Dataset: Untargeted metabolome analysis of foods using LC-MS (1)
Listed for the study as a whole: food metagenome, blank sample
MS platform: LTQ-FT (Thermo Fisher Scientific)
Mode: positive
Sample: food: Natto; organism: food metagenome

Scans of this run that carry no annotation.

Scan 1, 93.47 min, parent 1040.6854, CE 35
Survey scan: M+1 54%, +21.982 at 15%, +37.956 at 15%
441.432 = 22; 477.381 = 10; 492.264 = 15; 521.459 = 47; 666.405 = 13; 682.568 = 18; 698.911 = 25; 718.692 = 15; 748.807 = 53; 796.365 = 39; 835.356 = 22; 853.546 = 18; 917.389 = 39; 927.602 = 58; 952.861 = 33; 997.632 = 14; 1013.761 = 26; 1023.351 = 100

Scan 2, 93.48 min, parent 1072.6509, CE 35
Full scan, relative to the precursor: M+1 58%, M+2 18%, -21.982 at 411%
463.299 = 15; 594.469 = 11; 685.640 = 7; 707.529 = 58; 720.465 = 5; 756.593 = 20; 828.498 = 100; 846.475 = 7; 904.634 = 3; 941.591 = 5; 959.696 = 38; 1000.733 = 15; 1044.624 = 7; 1054.651 = 10

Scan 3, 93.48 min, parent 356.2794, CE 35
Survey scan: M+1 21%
105.963 = 35; 177.124 = 3; 233.253 = 15; 251.175 = 28; 269.228 = 11; 272.298 = 3; 310.365 = 24; 314.304 = 12; 320.231 = 3; 332.216 = 5; 337.281 = 5; 338.316 = 100; 339.225 = 4

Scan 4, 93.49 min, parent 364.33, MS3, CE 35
155.930 = 11; 164.954 = 5; 245.247 = 22; 254.163 = 4; 261.698 = 3; 263.301 = 18; 280.142 = 3; 308.250 = 4; 318.333 = 100; 320.374 = 39; 336.332 = 100; 346.387 = 53

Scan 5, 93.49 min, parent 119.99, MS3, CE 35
73.888 = 54; 101.972 = 100

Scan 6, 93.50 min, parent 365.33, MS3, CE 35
122.077 = 6; 150.078 = 4; 156.139 = 5; 245.279 = 10; 246.377 = 11; 264.359 = 4; 319.353 = 100; 320.483 = 11; 321.278 = 22; 329.435 = 7; 337.356 = 47; 347.388 = 64

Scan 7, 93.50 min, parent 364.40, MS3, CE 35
175.197 = 3; 221.954 = 7; 245.292 = 9; 246.245 = 4; 248.190 = 3; 263.205 = 7; 276.346 = 3; 280.409 = 4; 292.389 = 3; 318.348 = 100; 319.503 = 52; 320.402 = 14; 321.695 = 9; 336.351 = 43; 346.425 = 54

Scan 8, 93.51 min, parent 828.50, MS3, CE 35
365.610 = 4; 391.447 = 18; 463.270 = 35; 586.714 = 4; 614.501 = 4; 667.569 = 6; 685.716 = 11; 695.467 = 6; 713.548 = 8; 730.625 = 18; 740.561 = 12; 756.673 = 100; 784.638 = 13; 800.644 = 3; 810.576 = 4

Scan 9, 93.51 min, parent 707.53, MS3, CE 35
382.064 = 7; 391.515 = 23; 463.318 = 100; 548.707 = 8; 594.471 = 98; 685.782 = 4

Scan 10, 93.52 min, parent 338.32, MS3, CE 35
123.101 = 4; 141.964 = 8; 172.041 = 4; 240.147 = 16; 251.153 = 10; 254.269 = 5; 268.320 = 13; 275.307 = 6; 292.422 = 100; 296.485 = 7; 310.368 = 53; 320.356 = 38

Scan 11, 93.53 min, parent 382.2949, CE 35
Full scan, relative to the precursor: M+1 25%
119.961 = 40; 121.012 = 5; 245.254 = 23; 246.247 = 16; 263.285 = 26; 299.342 = 6; 336.327 = 23; 337.404 = 17; 346.316 = 6; 347.328 = 8; 364.309 = 98; 365.384 = 100

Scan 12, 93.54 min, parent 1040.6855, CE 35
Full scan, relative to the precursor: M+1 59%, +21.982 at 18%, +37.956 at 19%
566.006 = 40; 566.867 = 18; 620.553 = 24; 662.496 = 39; 667.461 = 26; 685.455 = 47; 699.581 = 29; 701.731 = 100; 810.553 = 40; 909.280 = 82; 910.353 = 43; 927.905 = 25; 931.738 = 25; 966.940 = 36; 978.931 = 23; 1022.181 = 45; 1022.786 = 20; 1033.591 = 17

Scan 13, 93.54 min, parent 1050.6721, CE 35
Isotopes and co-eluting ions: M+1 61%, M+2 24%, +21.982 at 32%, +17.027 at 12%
366.061 = 6; 441.373 = 9; 479.303 = 7; 554.286 = 14; 574.320 = 7; 592.372 = 15; 610.311 = 6; 667.371 = 11; 673.375 = 11; 685.571 = 100; 691.291 = 27; 806.426 = 6; 891.403 = 13; 901.424 = 6; 919.334 = 25; 1014.477 = 7; 1032.086 = 23; 1032.721 = 61

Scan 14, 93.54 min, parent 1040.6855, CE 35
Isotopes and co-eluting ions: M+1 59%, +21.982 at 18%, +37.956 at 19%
447.518 = 65; 487.153 = 29; 505.042 = 30; 553.217 = 44; 582.217 = 45; 668.325 = 34; 685.473 = 100; 693.875 = 69; 798.083 = 36; 809.767 = 81; 928.630 = 61; 960.807 = 71; 968.222 = 49; 995.894 = 56; 997.691 = 33; 1022.901 = 33; 1023.832 = 92; 1024.558 = 74

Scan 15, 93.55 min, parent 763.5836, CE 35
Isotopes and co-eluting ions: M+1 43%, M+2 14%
366.062 = 14; 389.359 = 16; 478.246 = 16; 484.524 = 23; 488.212 = 15; 491.317 = 15; 492.230 = 15; 598.535 = 14; 601.601 = 15; 617.586 = 23; 622.413 = 18; 632.298 = 25; 658.464 = 13; 669.880 = 13; 671.378 = 17; 685.540 = 22; 719.557 = 58; 745.433 = 100

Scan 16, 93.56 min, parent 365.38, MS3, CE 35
147.325 = 4; 162.044 = 5; 163.266 = 4; 180.100 = 5; 206.316 = 5; 222.284 = 4; 245.180 = 5; 246.314 = 15; 264.281 = 17; 281.342 = 7; 302.332 = 7; 319.522 = 100; 321.013 = 20; 321.633 = 16; 337.435 = 32; 347.283 = 63

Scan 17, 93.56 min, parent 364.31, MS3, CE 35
136.974 = 3; 156.038 = 10; 178.214 = 3; 196.212 = 6; 245.271 = 3; 263.298 = 16; 266.222 = 6; 282.244 = 4; 285.268 = 4; 294.200 = 8; 296.386 = 7; 308.419 = 12; 318.417 = 100; 319.343 = 14; 320.424 = 30; 336.421 = 44; 346.407 = 49

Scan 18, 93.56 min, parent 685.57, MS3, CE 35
227.030 = 16; 229.089 = 11; 281.286 = 10; 328.192 = 13; 342.343 = 10; 395.111 = 21; 413.385 = 11; 423.299 = 21; 441.266 = 100; 455.098 = 28; 459.212 = 22; 508.422 = 24; 526.532 = 20; 536.440 = 16; 554.427 = 80; 568.266 = 12; 649.267 = 11; 667.256 = 28

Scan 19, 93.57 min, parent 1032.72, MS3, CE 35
395.328 = 14; 409.300 = 45; 574.219 = 21; 630.287 = 17; 667.579 = 44; 673.460 = 100; 691.407 = 34; 732.354 = 15; 788.723 = 18; 808.858 = 47; 873.575 = 52; 874.597 = 51; 901.272 = 15; 916.596 = 35; 919.653 = 48; 933.696 = 25; 967.337 = 15; 1014.403 = 52

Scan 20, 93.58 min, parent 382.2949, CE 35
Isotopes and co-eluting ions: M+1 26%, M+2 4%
119.991 = 38; 120.952 = 8; 245.228 = 21; 246.205 = 17; 263.227 = 20; 264.252 = 19; 298.310 = 7; 299.357 = 4; 336.365 = 22; 337.314 = 19; 338.306 = 4; 346.342 = 10; 347.385 = 6; 364.326 = 100; 365.355 = 90

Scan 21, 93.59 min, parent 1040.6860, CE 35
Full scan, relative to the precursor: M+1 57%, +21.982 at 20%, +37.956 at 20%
373.251 = 20; 469.524 = 21; 644.101 = 16; 657.623 = 14; 681.212 = 31; 681.878 = 24; 685.354 = 48; 686.648 = 12; 719.607 = 20; 808.657 = 14; 842.682 = 15; 856.591 = 20; 887.532 = 19; 909.303 = 38; 921.425 = 20; 991.492 = 25; 1008.766 = 16; 1022.741 = 100

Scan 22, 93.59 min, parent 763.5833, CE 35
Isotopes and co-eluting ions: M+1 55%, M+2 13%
313.288 = 35; 335.400 = 19; 509.361 = 16; 555.213 = 8; 562.366 = 18; 595.347 = 49; 596.971 = 59; 598.473 = 19; 601.499 = 10; 650.385 = 12; 726.877 = 27; 727.657 = 7; 745.464 = 100

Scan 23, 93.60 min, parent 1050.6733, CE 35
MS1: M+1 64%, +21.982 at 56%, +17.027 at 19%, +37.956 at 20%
441.351 = 15; 479.155 = 8; 554.385 = 20; 570.553 = 7; 574.421 = 8; 592.359 = 20; 649.512 = 8; 673.458 = 9; 685.437 = 100; 691.410 = 28; 805.543 = 8; 806.630 = 20; 822.512 = 10; 891.468 = 9; 919.480 = 47; 937.820 = 8; 1014.767 = 10; 1032.567 = 93

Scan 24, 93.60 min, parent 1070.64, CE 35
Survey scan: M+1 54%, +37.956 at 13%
475.310 = 21; 483.249 = 9; 588.319 = 14; 606.333 = 13; 655.416 = 21; 701.445 = 12; 719.469 = 100; 826.273 = 7; 842.275 = 14; 844.582 = 9; 875.494 = 9; 893.682 = 7; 911.373 = 9; 939.602 = 19; 957.554 = 25; 1006.678 = 55; 1034.442 = 8; 1052.617 = 78

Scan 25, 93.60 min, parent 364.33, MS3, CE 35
155.916 = 10; 172.175 = 7; 175.038 = 8; 178.223 = 9; 196.049 = 7; 207.040 = 20; 208.308 = 6; 245.056 = 28; 263.283 = 21; 266.181 = 6; 292.354 = 7; 294.316 = 6; 318.431 = 86; 319.510 = 43; 320.406 = 40; 336.378 = 92; 337.354 = 7; 346.395 = 100

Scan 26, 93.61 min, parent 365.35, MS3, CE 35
120.194 = 3; 156.057 = 4; 246.247 = 9; 262.177 = 5; 263.222 = 7; 264.365 = 14; 267.261 = 7; 275.273 = 5; 281.458 = 6; 302.278 = 5; 319.318 = 100; 320.603 = 7; 321.396 = 26; 337.346 = 33; 347.403 = 74

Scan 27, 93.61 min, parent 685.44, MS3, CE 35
325.703 = 12; 327.809 = 5; 343.242 = 5; 344.398 = 5; 395.166 = 14; 396.519 = 9; 423.179 = 9; 436.607 = 20; 439.326 = 11; 441.405 = 100; 452.986 = 6; 455.032 = 7; 508.179 = 53; 509.024 = 20; 526.603 = 6; 544.808 = 15; 554.333 = 40; 667.526 = 16

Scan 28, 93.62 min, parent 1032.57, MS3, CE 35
409.218 = 28; 479.227 = 59; 546.460 = 67; 547.348 = 38; 619.940 = 43; 667.573 = 81; 673.051 = 37; 673.799 = 32; 761.196 = 43; 788.384 = 56; 789.036 = 29; 803.992 = 27; 806.949 = 47; 891.382 = 100; 919.472 = 36; 947.607 = 93; 960.607 = 98; 1014.317 = 62

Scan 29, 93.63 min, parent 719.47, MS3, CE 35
261.256 = 12; 393.528 = 7; 411.092 = 14; 441.590 = 10; 456.954 = 14; 475.423 = 100; 489.038 = 5; 524.542 = 21; 542.214 = 10; 543.174 = 24; 570.263 = 19; 584.441 = 6; 588.371 = 26; 619.605 = 5; 637.488 = 14; 655.352 = 20; 683.214 = 13; 701.338 = 24

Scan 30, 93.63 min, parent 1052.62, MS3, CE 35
464.730 = 14; 647.623 = 11; 683.430 = 9; 693.590 = 12; 701.390 = 100; 730.381 = 29; 824.837 = 19; 826.859 = 14; 875.736 = 33; 911.722 = 13; 920.912 = 19; 921.702 = 33; 925.315 = 10; 939.622 = 40; 960.842 = 16; 988.845 = 27; 1006.745 = 9; 1034.614 = 43

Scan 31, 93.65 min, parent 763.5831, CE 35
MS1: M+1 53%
295.322 = 39; 357.394 = 34; 519.486 = 33; 526.588 = 17; 574.162 = 35; 579.868 = 10; 622.147 = 26; 641.625 = 18; 697.665 = 28; 701.342 = 27; 717.859 = 12; 727.702 = 24; 728.779 = 70; 745.238 = 73; 745.900 = 100; 746.833 = 43

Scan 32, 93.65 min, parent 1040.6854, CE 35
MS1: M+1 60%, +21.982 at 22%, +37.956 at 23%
345.208 = 17; 371.029 = 14; 441.407 = 60; 540.615 = 15; 582.521 = 14; 681.665 = 22; 685.627 = 32; 793.518 = 26; 795.157 = 20; 797.459 = 33; 802.296 = 16; 926.602 = 29; 978.518 = 47; 981.008 = 47; 1004.568 = 30; 1021.592 = 51; 1022.495 = 100; 1023.525 = 30

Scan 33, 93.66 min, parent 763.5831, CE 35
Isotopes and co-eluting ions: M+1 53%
467.141 = 11; 492.564 = 23; 508.489 = 25; 537.839 = 15; 614.486 = 14; 623.511 = 27; 635.398 = 16; 650.653 = 33; 662.449 = 20; 666.524 = 36; 679.957 = 17; 688.471 = 14; 703.622 = 28; 704.233 = 14; 709.607 = 12; 720.478 = 18; 732.550 = 35; 746.484 = 100

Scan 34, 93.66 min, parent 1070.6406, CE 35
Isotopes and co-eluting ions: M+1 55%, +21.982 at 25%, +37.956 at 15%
475.433 = 12; 542.103 = 5; 588.363 = 12; 606.222 = 9; 630.606 = 5; 655.435 = 9; 701.524 = 12; 719.415 = 100; 826.348 = 5; 842.580 = 9; 911.549 = 9; 939.568 = 17; 957.421 = 17; 988.686 = 7; 1006.624 = 45; 1042.598 = 7; 1051.904 = 7; 1052.707 = 40

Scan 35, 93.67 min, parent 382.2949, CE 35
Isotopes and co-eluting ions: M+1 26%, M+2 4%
120.060 = 22; 120.998 = 10; 122.083 = 5; 245.293 = 3; 246.257 = 14; 263.256 = 8; 265.314 = 12; 299.206 = 5; 336.298 = 5; 337.243 = 5; 338.344 = 12; 348.397 = 8; 364.295 = 6; 365.328 = 31; 366.304 = 100

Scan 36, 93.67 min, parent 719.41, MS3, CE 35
296.282 = 8; 325.350 = 5; 328.233 = 6; 361.858 = 6; 394.354 = 8; 411.379 = 10; 457.263 = 16; 475.282 = 100; 489.157 = 13; 524.486 = 26; 542.407 = 18; 570.116 = 15; 584.354 = 9; 588.395 = 35; 619.297 = 10; 637.518 = 20; 655.442 = 89; 701.513 = 44

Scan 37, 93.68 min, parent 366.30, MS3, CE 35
141.808 = 10; 156.204 = 16; 204.147 = 8; 227.232 = 9; 233.213 = 7; 265.257 = 7; 284.221 = 8; 302.266 = 8; 318.508 = 21; 319.597 = 8; 320.454 = 100; 322.315 = 58; 324.047 = 10; 337.415 = 7; 338.316 = 63; 346.340 = 10; 348.506 = 48; 349.308 = 8

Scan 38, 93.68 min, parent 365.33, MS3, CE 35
108.944 = 27; 164.207 = 49; 253.349 = 71; 267.972 = 100; 282.205 = 14; 319.409 = 54; 324.769 = 38; 337.507 = 15; 348.220 = 22

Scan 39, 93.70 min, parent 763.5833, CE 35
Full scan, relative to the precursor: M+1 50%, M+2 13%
369.395 = 16; 461.500 = 17; 475.218 = 25; 516.397 = 16; 536.608 = 9; 637.426 = 15; 663.395 = 26; 674.251 = 18; 683.871 = 28; 693.512 = 21; 702.591 = 20; 714.076 = 25; 728.311 = 26; 746.595 = 100

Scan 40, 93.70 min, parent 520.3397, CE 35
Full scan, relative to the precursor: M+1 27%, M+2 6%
184.046 = 18; 502.411 = 100

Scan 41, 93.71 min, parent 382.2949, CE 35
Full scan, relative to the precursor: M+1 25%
119.875 = 12; 120.971 = 11; 122.049 = 6; 245.292 = 8; 263.100 = 5; 264.217 = 7; 265.147 = 10; 300.188 = 5; 336.405 = 5; 337.258 = 6; 338.362 = 16; 347.403 = 5; 348.342 = 8; 364.426 = 8; 365.344 = 13; 366.334 = 100

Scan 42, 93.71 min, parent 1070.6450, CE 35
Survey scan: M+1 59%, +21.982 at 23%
475.313 = 16; 588.423 = 9; 596.477 = 4; 630.461 = 8; 637.463 = 5; 655.490 = 5; 701.518 = 14; 719.419 = 100; 826.367 = 9; 842.542 = 13; 844.235 = 5; 911.322 = 4; 921.629 = 5; 939.135 = 7; 939.750 = 11; 957.612 = 18; 1006.588 = 32; 1052.601 = 40

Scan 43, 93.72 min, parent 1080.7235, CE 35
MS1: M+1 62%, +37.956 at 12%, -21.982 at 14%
342.179 = 13; 441.299 = 23; 455.257 = 35; 550.330 = 15; 568.350 = 52; 649.349 = 22; 667.406 = 60; 724.390 = 16; 739.498 = 22; 764.314 = 26; 835.012 = 13; 835.734 = 23; 836.579 = 22; 877.519 = 12; 895.491 = 20; 1015.869 = 21; 1016.760 = 44; 1062.634 = 100

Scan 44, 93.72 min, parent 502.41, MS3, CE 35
182.875 = 6; 187.455 = 4; 189.145 = 4; 443.363 = 100

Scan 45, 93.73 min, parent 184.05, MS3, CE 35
86.014 = 81; 124.980 = 100; 166.123 = 9; 182.401 = 5

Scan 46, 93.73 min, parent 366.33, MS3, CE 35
110.935 = 14; 180.050 = 12; 195.876 = 16; 238.479 = 11; 247.280 = 43; 256.205 = 24; 261.277 = 12; 281.554 = 23; 294.719 = 17; 318.498 = 28; 319.822 = 81; 320.522 = 66; 321.527 = 9; 322.258 = 61; 336.034 = 10; 338.412 = 88; 346.465 = 20; 348.170 = 100

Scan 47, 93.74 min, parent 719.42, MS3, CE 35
267.270 = 20; 283.138 = 12; 359.949 = 6; 361.966 = 19; 429.013 = 17; 441.075 = 35; 471.147 = 31; 475.211 = 100; 489.292 = 10; 524.359 = 20; 542.325 = 17; 560.184 = 6; 570.525 = 18; 588.217 = 56; 637.510 = 22; 655.379 = 80; 673.486 = 31; 701.495 = 22

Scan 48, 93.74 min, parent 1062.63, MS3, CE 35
307.436 = 18; 324.398 = 16; 396.404 = 20; 414.568 = 22; 437.175 = 31; 455.384 = 33; 550.169 = 94; 568.067 = 17; 626.632 = 15; 667.586 = 71; 721.706 = 100; 728.679 = 28; 731.546 = 20; 764.418 = 22; 818.578 = 70; 892.521 = 19; 948.764 = 29; 1044.659 = 89

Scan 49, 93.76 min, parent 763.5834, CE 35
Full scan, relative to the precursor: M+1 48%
406.700 = 15; 445.738 = 20; 485.035 = 17; 488.994 = 19; 517.501 = 16; 539.430 = 23; 556.516 = 31; 560.384 = 32; 570.842 = 23; 633.561 = 32; 685.654 = 21; 688.411 = 16; 698.156 = 24; 701.314 = 28; 717.723 = 22; 729.498 = 35; 746.437 = 100; 755.155 = 24

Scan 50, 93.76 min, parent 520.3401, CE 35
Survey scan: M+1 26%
183.995 = 18; 502.415 = 100

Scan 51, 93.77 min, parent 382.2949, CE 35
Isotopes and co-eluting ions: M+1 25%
119.912 = 16; 120.983 = 6; 121.936 = 5; 245.251 = 13; 247.247 = 16; 264.042 = 10; 265.237 = 20; 320.386 = 4; 336.248 = 3; 340.384 = 4; 348.296 = 10; 364.432 = 7; 365.340 = 15; 366.422 = 100; 367.397 = 5

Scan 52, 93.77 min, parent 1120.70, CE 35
391.401 = 4; 463.351 = 12; 707.658 = 4; 732.557 = 12; 733.673 = 4; 777.598 = 8; 778.667 = 19; 779.613 = 68; 804.531 = 100; 805.597 = 28; 806.657 = 9; 950.796 = 4; 1048.840 = 9; 1102.782 = 19

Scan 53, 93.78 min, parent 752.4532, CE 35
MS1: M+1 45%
587.409 = 15; 605.346 = 9; 734.379 = 100

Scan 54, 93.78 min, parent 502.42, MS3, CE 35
443.372 = 100

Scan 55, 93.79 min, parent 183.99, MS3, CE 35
60.036 = 5; 71.114 = 8; 86.012 = 100; 124.945 = 5

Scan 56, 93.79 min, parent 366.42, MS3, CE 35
148.111 = 18; 194.404 = 7; 199.157 = 9; 246.563 = 25; 263.291 = 18; 265.094 = 19; 267.223 = 7; 276.404 = 7; 280.042 = 13; 295.397 = 8; 309.129 = 8; 318.555 = 17; 320.360 = 100; 321.412 = 22; 322.347 = 36; 336.303 = 8; 338.265 = 53; 348.463 = 44

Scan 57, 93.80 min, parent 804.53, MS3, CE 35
375.383 = 3; 391.335 = 19; 463.333 = 58; 634.485 = 3; 661.393 = 4; 688.726 = 3; 706.262 = 3; 706.945 = 4; 716.670 = 10; 732.616 = 100; 733.654 = 11; 760.543 = 4; 786.651 = 4

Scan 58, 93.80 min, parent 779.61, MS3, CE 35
320.479 = 4; 347.420 = 3; 365.338 = 6; 391.335 = 26; 393.675 = 5; 435.503 = 6; 437.401 = 3; 463.281 = 100; 464.533 = 4; 465.405 = 11; 594.721 = 3; 596.246 = 10; 707.770 = 13; 744.802 = 5; 761.491 = 6

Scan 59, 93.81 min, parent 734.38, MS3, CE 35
323.130 = 6; 413.464 = 4; 432.561 = 9; 444.505 = 5; 445.391 = 5; 470.556 = 5; 488.282 = 4; 559.577 = 7; 587.436 = 100; 605.353 = 31; 645.338 = 10; 716.598 = 6

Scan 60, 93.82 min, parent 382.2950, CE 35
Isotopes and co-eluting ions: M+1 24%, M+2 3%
119.966 = 25; 245.274 = 20; 263.261 = 23; 298.256 = 7; 336.271 = 13; 346.345 = 5; 364.367 = 100

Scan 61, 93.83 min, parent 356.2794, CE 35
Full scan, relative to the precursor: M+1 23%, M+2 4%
105.883 = 46; 233.280 = 21; 251.254 = 18; 269.110 = 12; 272.251 = 7; 310.320 = 18; 314.218 = 11; 338.386 = 100

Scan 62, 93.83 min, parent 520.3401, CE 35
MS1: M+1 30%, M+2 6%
184.070 = 20; 502.433 = 100

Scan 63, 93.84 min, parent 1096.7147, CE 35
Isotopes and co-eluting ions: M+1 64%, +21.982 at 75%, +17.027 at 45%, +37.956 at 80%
661.520 = 6; 727.529 = 9; 766.708 = 7; 815.844 = 6; 852.686 = 10; 926.828 = 7; 951.708 = 8; 954.559 = 6; 961.649 = 7; 978.479 = 7; 1005.653 = 7; 1030.810 = 33; 1032.010 = 29; 1032.701 = 100; 1051.898 = 6; 1064.767 = 10; 1078.325 = 12; 1079.231 = 7

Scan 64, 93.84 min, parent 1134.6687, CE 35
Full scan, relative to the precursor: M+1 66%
479.286 = 11; 748.508 = 4; 793.595 = 60; 820.605 = 100; 1116.735 = 6

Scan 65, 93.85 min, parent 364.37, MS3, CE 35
149.273 = 3; 152.170 = 5; 156.084 = 5; 245.146 = 10; 263.276 = 20; 294.409 = 3; 318.396 = 100; 320.358 = 33; 328.529 = 8; 336.427 = 52; 346.366 = 56

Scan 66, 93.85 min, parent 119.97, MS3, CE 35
73.991 = 41; 101.911 = 100

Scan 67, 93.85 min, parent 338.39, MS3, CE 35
141.996 = 10; 166.029 = 5; 183.868 = 3; 233.347 = 7; 236.259 = 7; 251.306 = 9; 254.301 = 4; 268.242 = 5; 282.159 = 4; 292.388 = 69; 294.441 = 3; 296.390 = 9; 310.424 = 100; 320.335 = 12

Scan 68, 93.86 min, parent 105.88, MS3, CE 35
60.007 = 59; 87.985 = 100

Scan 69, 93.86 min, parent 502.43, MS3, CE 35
319.364 = 5; 443.337 = 100

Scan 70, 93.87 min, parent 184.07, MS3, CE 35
86.024 = 93; 124.916 = 100

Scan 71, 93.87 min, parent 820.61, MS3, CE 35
407.235 = 5; 479.259 = 36; 578.305 = 4; 650.372 = 5; 659.455 = 3; 677.551 = 5; 705.299 = 6; 722.425 = 8; 732.709 = 7; 748.568 = 100; 776.584 = 8; 802.397 = 5

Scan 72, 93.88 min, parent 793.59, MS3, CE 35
353.439 = 12; 479.344 = 100; 723.620 = 13; 758.868 = 5

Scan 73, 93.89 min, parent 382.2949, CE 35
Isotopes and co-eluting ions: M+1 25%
119.986 = 28; 245.280 = 17; 263.149 = 20; 298.348 = 7; 336.309 = 16; 346.385 = 7; 364.385 = 100

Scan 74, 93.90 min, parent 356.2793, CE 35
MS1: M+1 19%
105.934 = 41; 135.179 = 3; 233.200 = 28; 269.131 = 27; 272.302 = 12; 310.285 = 26; 332.182 = 3; 338.329 = 100
